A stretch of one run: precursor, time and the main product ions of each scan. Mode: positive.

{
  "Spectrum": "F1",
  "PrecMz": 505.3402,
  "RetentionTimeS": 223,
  "peak_list": [[505.338,39],[503.311,8],[497.382,10],[496.877,100],[488.357,7],[459.277,3],[447.378,7],[370.738,6],[362.223,14],[341.342,5],[265.160,4],[243.154,3],[221.139,5],[177.112,15],[133.085,19],[89.060,10],[85.102,3],[59.062,8]]
}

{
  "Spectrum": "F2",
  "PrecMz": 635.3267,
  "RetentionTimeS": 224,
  "peak_list": [[635.326,100],[618.436,2],[579.264,17],[523.201,15],[467.142,6],[411.059,1],[361.097,3],[305.035,1],[279.114,1],[271.205,2],[245.094,1],[241.195,1],[223.053,1],[219.174,4],[215.142,1],[163.114,1],[59.061,1]]
}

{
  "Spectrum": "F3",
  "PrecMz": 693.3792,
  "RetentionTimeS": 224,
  "peak_list": [[693.383,100],[691.181,1],[633.314,1],[633.189,1],[415.271,12],[414.268,11],[413.267,8],[303.144,1],[302.145,4],[301.142,3],[59.063,3]]
}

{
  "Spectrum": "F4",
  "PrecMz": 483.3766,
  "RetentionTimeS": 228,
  "peak_list": [[483.378,100],[475.365,8],[474.864,66],[466.404,2],[466.348,7],[459.278,4],[385.379,2],[348.721,3],[341.339,2],[340.211,10],[243.151,2],[221.138,3],[199.123,2],[177.111,9],[155.098,2],[133.085,10],[89.061,8],[59.063,2]]
}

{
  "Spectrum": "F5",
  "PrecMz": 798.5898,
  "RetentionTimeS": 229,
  "peak_list": [[798.582,18],[408.313,4],[391.285,100],[279.159,9],[261.149,3],[167.034,6],[149.023,20]]
}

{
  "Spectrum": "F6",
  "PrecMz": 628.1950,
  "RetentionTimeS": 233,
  "peak_list": [[628.191,90],[611.172,6],[593.158,9],[445.122,27],[429.092,15],[389.105,3],[371.103,100],[355.070,87],[341.018,15],[297.083,7],[281.052,18],[267.000,16],[241.073,4],[223.064,21],[207.032,6]]
}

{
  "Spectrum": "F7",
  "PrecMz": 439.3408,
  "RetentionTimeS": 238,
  "peak_list": [[439.345,100],[430.842,11],[398.295,16],[395.345,16],[379.324,14],[361.307,12],[351.329,45],[347.294,6],[333.316,14],[319.299,7],[317.318,7],[315.313,5],[296.191,5],[265.238,5],[163.149,7],[109.098,6],[85.104,5],[71.087,8]]
}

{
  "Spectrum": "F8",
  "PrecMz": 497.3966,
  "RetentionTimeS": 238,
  "peak_list": [[497.390,100],[480.430,1],[479.226,4],[462.371,4],[435.909,1],[415.278,11],[413.268,2],[377.127,6],[344.943,2],[59.063,25],[58.892,3]]
}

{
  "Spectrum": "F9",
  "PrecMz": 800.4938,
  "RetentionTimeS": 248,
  "peak_list": [[800.499,100],[782.565,2],[430.242,2],[414.276,2],[409.307,1],[393.318,2],[393.292,18],[392.290,30],[391.286,20],[280.161,1],[279.165,2],[279.151,2],[262.153,2],[184.078,2],[167.034,2],[150.029,2],[149.020,6],[59.063,3]]
}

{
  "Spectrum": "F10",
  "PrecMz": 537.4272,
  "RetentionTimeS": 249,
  "peak_list": [[537.424,100],[519.475,1],[477.331,1],[385.308,1],[385.280,1],[282.057,1],[281.047,1],[59.063,10]]
}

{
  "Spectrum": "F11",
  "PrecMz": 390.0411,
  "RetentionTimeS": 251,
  "peak_list": [[373.319,100],[373.216,11],[355.286,17],[349.324,20],[349.064,7],[341.339,13],[279.163,12],[263.234,15],[261.188,3],[260.198,9],[243.181,14],[167.030,18],[150.022,7],[149.023,13],[133.072,19],[131.065,12],[129.056,29],[113.050,8]]
}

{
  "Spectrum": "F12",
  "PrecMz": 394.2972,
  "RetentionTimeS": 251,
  "peak_list": [[394.299,100],[377.321,9],[322.252,2],[282.175,2],[281.172,3],[280.165,2],[170.041,3],[169.038,4],[168.038,3],[152.032,7],[151.028,23],[150.026,19],[149.023,17],[116.141,3],[114.129,4],[93.039,2],[88.113,2],[59.063,2]]
}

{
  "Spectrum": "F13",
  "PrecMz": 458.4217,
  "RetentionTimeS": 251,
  "peak_list": [[458.419,100],[441.332,14],[441.305,12],[441.199,19],[423.400,5],[423.365,17],[423.329,10],[417.271,9],[409.335,7],[398.306,26],[398.292,34],[335.304,6],[324.217,6],[315.190,6],[241.012,3],[173.036,4],[153.024,4],[88.113,77]]
}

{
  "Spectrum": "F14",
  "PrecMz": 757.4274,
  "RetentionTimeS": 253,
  "peak_list": [[757.428,100],[754.994,2],[716.467,1],[713.259,2],[713.218,4],[713.144,2],[697.409,3],[697.357,1],[653.384,1],[653.362,2],[413.263,4],[367.245,6],[219.181,2],[185.090,1],[184.071,3],[59.062,4]]
}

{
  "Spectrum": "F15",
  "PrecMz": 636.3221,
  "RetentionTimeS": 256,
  "peak_list": [[636.324,15],[619.295,100],[589.286,11],[563.239,2]]
}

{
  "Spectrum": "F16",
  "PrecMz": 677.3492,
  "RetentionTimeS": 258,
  "peak_list": [[677.348,100],[617.417,2],[617.386,2],[617.178,70],[616.182,5],[616.144,2],[579.533,8],[558.176,3],[59.063,7]]
}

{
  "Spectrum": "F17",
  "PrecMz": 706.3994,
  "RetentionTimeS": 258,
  "peak_list": [[706.402,100],[689.529,4],[689.491,6],[689.410,7],[648.514,27],[646.180,3],[643.410,3],[585.949,3],[428.291,8],[427.279,4],[413.262,14],[316.191,3],[316.177,3],[301.129,4],[255.247,2],[254.249,5],[184.075,9],[88.112,14]]
}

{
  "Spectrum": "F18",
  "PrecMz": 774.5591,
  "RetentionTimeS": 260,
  "peak_list": [[774.565,100],[756.554,58],[184.073,15]]
}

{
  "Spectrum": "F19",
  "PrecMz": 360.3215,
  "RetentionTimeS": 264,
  "peak_list": [[360.326,100],[343.300,3],[343.230,2],[343.155,8],[343.116,4],[325.315,3],[325.234,1],[302.160,1],[302.142,3],[301.144,14],[299.974,1],[268.301,1],[253.249,1],[240.260,1],[214.950,3],[163.076,24],[105.034,5],[88.109,1]]
}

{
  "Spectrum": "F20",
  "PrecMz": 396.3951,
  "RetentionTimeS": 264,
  "peak_list": [[396.396,100],[379.360,9],[379.344,5],[379.297,3],[379.249,15],[378.142,14],[361.349,9],[361.156,2],[360.364,3],[338.358,5],[338.336,3],[301.291,2],[295.190,8],[172.037,4],[118.123,7],[118.038,2],[101.060,2],[59.063,92]]
}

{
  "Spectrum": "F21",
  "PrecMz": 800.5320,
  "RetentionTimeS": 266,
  "peak_list": [[782.567,100],[782.485,6],[744.458,6],[740.443,7],[738.776,16],[720.508,6],[463.388,8],[393.292,70],[392.292,78],[391.288,43],[391.272,17],[280.171,5],[279.161,5],[261.154,5],[184.075,34],[167.036,7],[150.026,12],[149.023,21]]
}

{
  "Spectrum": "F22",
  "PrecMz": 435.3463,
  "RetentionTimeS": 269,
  "peak_list": [[435.347,100],[418.163,33],[417.339,7],[399.322,4],[379.286,4],[375.326,4],[365.270,6],[351.251,6],[337.240,6],[323.219,6],[309.202,6],[295.188,6],[291.197,3],[281.173,4],[267.163,3],[225.110,3],[153.054,7],[125.058,3]]
}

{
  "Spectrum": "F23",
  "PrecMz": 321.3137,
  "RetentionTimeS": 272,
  "peak_list": [[303.305,100],[262.979,24],[200.964,9],[149.024,76],[123.119,25],[107.079,13],[95.085,6],[83.087,22],[81.072,20],[69.072,5],[67.056,8],[59.064,11],[57.075,7]]
}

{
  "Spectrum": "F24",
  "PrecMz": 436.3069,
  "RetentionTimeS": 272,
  "peak_list": [[436.313,27],[419.374,5],[419.314,9],[419.167,100],[418.175,3],[377.125,4],[376.285,15],[374.278,3],[363.110,2],[261.041,2],[231.013,3],[229.003,3],[149.023,5],[127.147,3]]
}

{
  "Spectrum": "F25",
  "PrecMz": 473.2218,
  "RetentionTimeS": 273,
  "peak_list": [[473.222,47],[417.160,100],[361.098,15],[305.034,6],[229.002,6],[210.992,4],[165.031,6],[159.020,2],[147.117,4],[147.021,14]]
}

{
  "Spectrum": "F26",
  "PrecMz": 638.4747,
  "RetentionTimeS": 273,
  "peak_list": [[621.312,100],[565.250,10],[509.187,14],[453.123,4],[335.178,3],[279.115,2],[223.052,2]]
}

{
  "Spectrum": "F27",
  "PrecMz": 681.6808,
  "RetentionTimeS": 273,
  "peak_list": [[622.316,6],[621.311,100],[565.250,11],[509.186,13],[453.124,4],[335.176,2],[59.063,3]]
}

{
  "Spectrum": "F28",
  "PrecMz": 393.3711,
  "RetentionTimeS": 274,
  "peak_list": [[393.373,23],[348.320,3],[281.165,12],[280.162,7],[279.157,2],[262.152,5],[169.040,11],[168.034,11],[167.033,12],[151.027,57],[150.026,100],[149.023,95],[113.134,5],[109.103,19],[81.072,2],[71.088,5],[67.055,4],[57.073,3]]
}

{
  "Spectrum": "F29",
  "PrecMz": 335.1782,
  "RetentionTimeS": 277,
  "peak_list": [[335.178,100],[283.143,16],[281.140,6],[279.120,6],[279.108,6],[271.209,29],[271.192,5],[256.971,17],[243.173,32],[223.049,7],[215.153,5],[214.959,6],[213.169,16],[197.130,3],[159.083,6],[149.019,18],[121.100,5],[85.100,2]]
}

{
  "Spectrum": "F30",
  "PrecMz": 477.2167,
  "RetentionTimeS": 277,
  "peak_list": [[477.215,7],[417.157,100],[361.096,29],[335.176,45],[305.033,10],[279.114,19],[271.205,13],[243.174,3],[223.051,12],[215.143,8],[213.163,3],[147.115,2],[59.063,3]]
}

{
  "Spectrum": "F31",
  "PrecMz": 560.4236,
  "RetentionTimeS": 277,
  "peak_list": [[560.423,100],[543.046,3],[525.395,3],[472.420,2],[287.147,2],[88.112,16]]
}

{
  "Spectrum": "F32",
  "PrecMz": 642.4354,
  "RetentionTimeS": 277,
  "peak_list": [[642.440,57],[625.412,64],[625.325,100],[569.290,3],[569.255,10],[568.257,5],[513.214,4],[513.193,8],[512.192,9],[511.188,3],[505.352,29],[487.340,9],[456.133,3],[385.296,15],[357.266,3],[239.240,7],[119.085,10],[105.072,2]]
}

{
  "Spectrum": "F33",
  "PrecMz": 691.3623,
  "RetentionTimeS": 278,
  "peak_list": [[691.361,100],[413.265,29],[301.140,9],[184.073,1],[71.061,11]]
}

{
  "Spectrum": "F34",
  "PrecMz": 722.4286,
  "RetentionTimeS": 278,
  "peak_list": [[722.428,100],[621.311,47],[565.248,2],[509.187,3],[102.128,29],[101.107,1]]
}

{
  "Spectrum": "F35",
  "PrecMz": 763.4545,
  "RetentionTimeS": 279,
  "peak_list": [[763.452,95],[722.265,2],[721.324,8],[704.298,2],[703.301,42],[643.306,11],[643.276,9],[621.310,7],[184.072,4],[143.154,100],[143.118,19],[142.134,5]]
}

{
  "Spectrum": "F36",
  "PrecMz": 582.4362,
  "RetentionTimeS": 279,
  "peak_list": [[582.443,15],[565.414,31],[565.251,100],[547.411,3],[509.193,22],[453.125,8],[431.339,33],[413.327,28],[397.068,3],[335.186,2],[335.170,4],[279.118,5],[271.205,2],[267.265,3],[223.050,7],[215.144,3],[213.166,2],[129.055,3]]
}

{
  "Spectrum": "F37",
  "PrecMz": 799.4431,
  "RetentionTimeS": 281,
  "peak_list": [[799.454,100],[781.552,85],[743.402,5],[683.481,2],[622.323,2],[391.289,2],[234.098,3],[219.170,3],[185.076,4],[184.073,25]]
}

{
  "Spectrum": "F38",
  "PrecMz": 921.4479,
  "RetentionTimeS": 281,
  "peak_list": [[921.441,69],[643.291,100],[301.140,14]]
}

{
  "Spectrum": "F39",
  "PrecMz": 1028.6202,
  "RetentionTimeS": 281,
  "peak_list": [[1028.615,17],[638.335,49],[621.310,100],[565.247,7],[391.283,2]]
}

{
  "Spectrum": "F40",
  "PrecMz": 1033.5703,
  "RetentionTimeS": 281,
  "peak_list": [[1033.570,100],[643.291,74],[413.265,37]]
}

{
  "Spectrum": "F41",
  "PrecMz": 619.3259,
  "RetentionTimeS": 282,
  "peak_list": [[619.328,100],[335.187,23]]
}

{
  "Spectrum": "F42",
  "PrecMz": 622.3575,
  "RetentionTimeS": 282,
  "peak_list": [[566.251,82],[565.248,17],[510.188,100],[509.185,43],[454.127,30],[453.123,19],[434.157,8],[433.154,6],[398.063,6],[397.060,6],[336.181,24],[335.177,15],[280.118,14],[279.114,16],[272.209,14],[271.205,11],[224.055,10],[223.051,18]]
}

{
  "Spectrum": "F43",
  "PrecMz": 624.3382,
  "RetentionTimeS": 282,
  "peak_list": [[568.257,89],[567.256,27],[512.192,100],[511.191,60],[510.192,14],[456.132,20],[455.129,18],[454.126,9],[338.184,7],[337.185,11],[336.176,9],[281.121,9],[280.116,8],[273.213,6],[272.208,8],[225.059,9],[224.055,10],[223.052,10]]
}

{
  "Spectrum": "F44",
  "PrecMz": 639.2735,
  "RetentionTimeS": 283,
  "peak_list": [[623.953,3],[622.313,100],[621.311,7],[566.251,31],[565.249,9],[510.189,22],[509.185,15],[454.127,9],[453.124,7],[336.182,9],[335.178,7],[280.118,5],[279.115,6],[272.210,8],[271.206,4],[224.055,3],[223.052,5],[215.143,2]]
}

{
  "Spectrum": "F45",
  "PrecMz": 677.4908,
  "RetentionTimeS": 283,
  "peak_list": [[677.494,100],[660.513,2],[660.328,3],[642.497,2],[622.315,10],[617.183,32],[616.192,2],[579.533,9],[566.254,4],[565.256,4],[558.192,2],[510.189,10],[509.193,9],[454.140,1],[185.079,4],[184.073,23]]
}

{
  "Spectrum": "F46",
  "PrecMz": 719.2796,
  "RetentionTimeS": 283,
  "peak_list": [[719.277,100],[701.558,2],[677.276,1],[661.259,1],[659.270,1],[659.247,2],[621.315,1],[463.350,1],[451.149,1],[385.104,1],[367.088,1],[184.073,20],[125.000,1],[99.092,1]]
}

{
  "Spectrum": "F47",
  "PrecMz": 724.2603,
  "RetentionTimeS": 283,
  "peak_list": [[724.264,31],[683.230,42],[623.317,100],[622.314,36],[621.312,17],[567.253,3],[566.269,2],[511.195,4],[184.073,4],[104.071,5],[103.131,10],[103.088,4],[102.128,31]]
}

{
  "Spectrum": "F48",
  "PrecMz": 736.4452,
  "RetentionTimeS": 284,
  "peak_list": [[736.448,100],[623.320,7],[623.286,1],[622.311,7],[621.315,10],[511.180,1],[279.153,1],[184.072,2],[116.144,36],[116.105,2],[116.033,2],[115.088,1]]
}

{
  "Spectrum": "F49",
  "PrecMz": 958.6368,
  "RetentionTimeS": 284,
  "peak_list": [[958.648,100],[643.283,2],[621.308,92],[565.278,4],[565.243,9],[509.184,7],[338.344,35],[335.177,3],[271.207,2]]
}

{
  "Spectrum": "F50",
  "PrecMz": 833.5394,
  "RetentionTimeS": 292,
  "peak_list": [[833.548,100],[816.519,47],[760.454,13],[704.398,4],[648.330,1],[598.351,12],[573.487,1],[542.288,9],[486.224,3],[443.306,1],[442.301,2],[441.301,1],[415.274,1],[414.271,2],[413.267,1],[380.181,4],[324.122,2],[219.174,19]]
}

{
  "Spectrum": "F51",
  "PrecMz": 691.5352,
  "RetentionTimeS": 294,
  "peak_list": [[691.541,23],[413.268,100],[301.142,31],[184.073,6]]
}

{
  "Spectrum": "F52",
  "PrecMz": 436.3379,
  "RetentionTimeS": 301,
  "peak_list": [[419.365,5],[419.319,100],[419.162,15],[406.230,5],[395.100,20],[391.278,5],[377.128,37],[293.172,9],[275.163,17],[261.051,8],[217.052,6],[167.028,8],[149.023,51],[113.061,6],[88.113,9],[85.107,4],[71.091,4],[57.072,4]]
}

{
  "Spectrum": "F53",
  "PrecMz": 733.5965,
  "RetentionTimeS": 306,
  "peak_list": [[733.598,20],[675.545,100],[184.073,24]]
}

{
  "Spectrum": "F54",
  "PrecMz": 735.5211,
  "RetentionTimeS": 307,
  "peak_list": [[735.521,23],[705.507,6],[697.528,10],[677.547,100],[676.547,15],[638.448,5],[617.180,5],[514.461,3],[186.077,2],[185.077,5],[184.073,15]]
}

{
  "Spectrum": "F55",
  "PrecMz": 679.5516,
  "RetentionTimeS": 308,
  "peak_list": [[187.079,6],[186.079,19],[185.076,27],[184.074,100],[59.063,50]]
}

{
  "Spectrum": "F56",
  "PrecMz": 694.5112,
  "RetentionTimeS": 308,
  "peak_list": [[694.519,100],[664.981,5],[654.416,3],[579.533,74],[492.474,5],[474.468,6],[448.780,2]]
}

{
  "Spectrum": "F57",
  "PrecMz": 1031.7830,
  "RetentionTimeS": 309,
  "peak_list": [[1031.781,100],[1000.659,2],[973.748,3],[972.059,2],[970.981,2],[969.481,7],[699.525,2],[698.549,5],[697.557,3],[697.524,9],[694.997,2],[694.513,10],[680.368,2],[640.341,2],[638.469,2],[584.265,3],[474.463,4],[104.108,2]]
}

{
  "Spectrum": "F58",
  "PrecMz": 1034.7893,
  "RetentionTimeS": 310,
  "peak_list": [[1034.797,56],[974.539,2],[700.517,3],[698.542,8],[698.517,7],[697.528,100],[644.301,33],[643.314,4],[643.289,18],[639.473,3],[638.454,20],[515.462,2],[514.470,7],[414.273,15],[413.266,17],[104.109,2]]
}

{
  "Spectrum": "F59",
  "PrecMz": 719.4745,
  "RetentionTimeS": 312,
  "peak_list": [[719.473,44],[702.449,23],[683.556,3],[617.181,7],[616.405,5],[616.169,3],[496.279,3],[441.299,9],[301.142,3],[219.175,21],[184.073,100]]
}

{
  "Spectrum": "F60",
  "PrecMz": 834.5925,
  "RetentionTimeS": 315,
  "peak_list": [[834.599,100],[816.579,21],[776.570,14],[776.507,2],[724.534,1],[723.587,1],[723.537,6],[664.474,3],[649.532,1],[540.478,2],[510.515,2],[510.482,3],[492.477,17],[474.487,1],[474.463,2],[264.265,2],[236.237,3],[184.072,4]]
}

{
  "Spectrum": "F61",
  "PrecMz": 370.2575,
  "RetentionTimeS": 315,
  "peak_list": [[370.258,100],[361.760,13],[361.251,24],[353.353,11],[335.319,4],[295.211,2],[272.237,2],[262.260,8],[262.247,13],[252.151,2],[227.125,3],[222.020,12],[184.076,5],[180.961,4],[162.945,39],[136.933,6],[118.925,8],[55.058,3]]
}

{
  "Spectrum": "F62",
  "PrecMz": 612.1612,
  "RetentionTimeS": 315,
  "peak_list": [[612.166,100],[595.148,24],[595.110,7],[373.099,3],[373.072,15],[371.102,7],[355.072,87],[299.067,7],[297.111,3],[297.084,53],[281.052,71],[267.007,2],[265.017,5],[225.048,3],[223.063,41],[207.033,19]]
}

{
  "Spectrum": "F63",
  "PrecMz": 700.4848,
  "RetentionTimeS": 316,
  "peak_list": [[700.492,100],[683.546,1],[641.411,10],[517.418,6],[495.451,2],[495.436,3],[184.073,3],[146.982,2]]
}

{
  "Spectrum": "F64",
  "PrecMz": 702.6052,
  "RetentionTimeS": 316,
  "peak_list": [[700.329,5],[684.555,11],[185.077,40],[184.074,100],[125.001,5]]
}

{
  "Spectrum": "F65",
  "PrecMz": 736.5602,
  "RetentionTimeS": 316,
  "peak_list": [[736.561,28],[723.527,2],[678.504,100],[664.458,3],[540.476,3],[184.074,15]]
}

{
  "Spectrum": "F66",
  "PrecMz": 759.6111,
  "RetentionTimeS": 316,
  "peak_list": [[759.612,22],[701.561,100],[184.074,21]]
}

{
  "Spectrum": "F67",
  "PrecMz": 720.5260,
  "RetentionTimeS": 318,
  "peak_list": [[720.532,100],[691.493,1],[690.995,4],[680.434,2],[650.413,1],[636.408,1],[621.350,11],[616.180,1],[518.521,1],[518.495,5],[500.480,4],[461.791,1],[280.259,1],[184.072,3]]
}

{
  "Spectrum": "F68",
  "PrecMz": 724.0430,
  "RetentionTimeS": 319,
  "peak_list": [[724.039,12],[665.472,100],[664.467,89],[541.479,65],[540.473,77],[146.982,3]]
}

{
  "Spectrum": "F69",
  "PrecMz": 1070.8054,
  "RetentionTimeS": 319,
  "peak_list": [[1070.806,100],[1067.880,1],[863.496,2],[812.545,1],[744.544,1],[727.546,1],[724.558,5],[724.532,1],[723.563,4],[723.527,8],[721.024,3],[720.518,3],[720.502,2],[680.421,9],[679.389,7],[664.466,5],[621.344,2],[540.466,2]]
}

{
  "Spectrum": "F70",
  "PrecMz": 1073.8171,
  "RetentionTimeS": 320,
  "peak_list": [[1073.812,69],[727.500,2],[724.541,19],[723.541,100],[665.474,4],[664.492,8],[664.453,9],[540.482,6]]
}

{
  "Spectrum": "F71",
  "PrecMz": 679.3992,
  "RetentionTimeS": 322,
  "peak_list": [[679.392,100],[621.349,5],[186.076,1],[185.076,3],[184.073,12],[59.062,5]]
}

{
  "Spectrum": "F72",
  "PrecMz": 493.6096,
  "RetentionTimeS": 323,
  "peak_list": [[476.251,6],[476.237,11],[475.456,6],[452.390,6],[392.288,22],[370.271,3],[367.364,5],[149.026,4],[103.137,13],[103.128,17],[103.088,25],[102.128,100],[59.061,3]]
}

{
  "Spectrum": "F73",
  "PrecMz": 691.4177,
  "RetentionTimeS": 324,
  "peak_list": [[673.556,4],[413.264,94],[301.142,25],[186.078,13],[185.075,34],[184.073,100]]
}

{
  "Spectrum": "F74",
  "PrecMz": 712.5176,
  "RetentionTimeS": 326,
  "peak_list": [[653.471,100],[652.468,12],[529.479,51],[528.476,10]]
}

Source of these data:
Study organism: Homo sapiens
Study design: Plasma from patients in an intensive weight management clinic was profiled by untargeted metabolomics. Patients differed in glycemic status (normoglycemic, pre-diabetic, diabetic) and in the presence of neuropathy. The design supports comparing these groups.
Sample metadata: neuropathy: no neuropathy; clinical group: Diabetic; method: reversed-phase LC-MS QTOF positive mode
Dataset: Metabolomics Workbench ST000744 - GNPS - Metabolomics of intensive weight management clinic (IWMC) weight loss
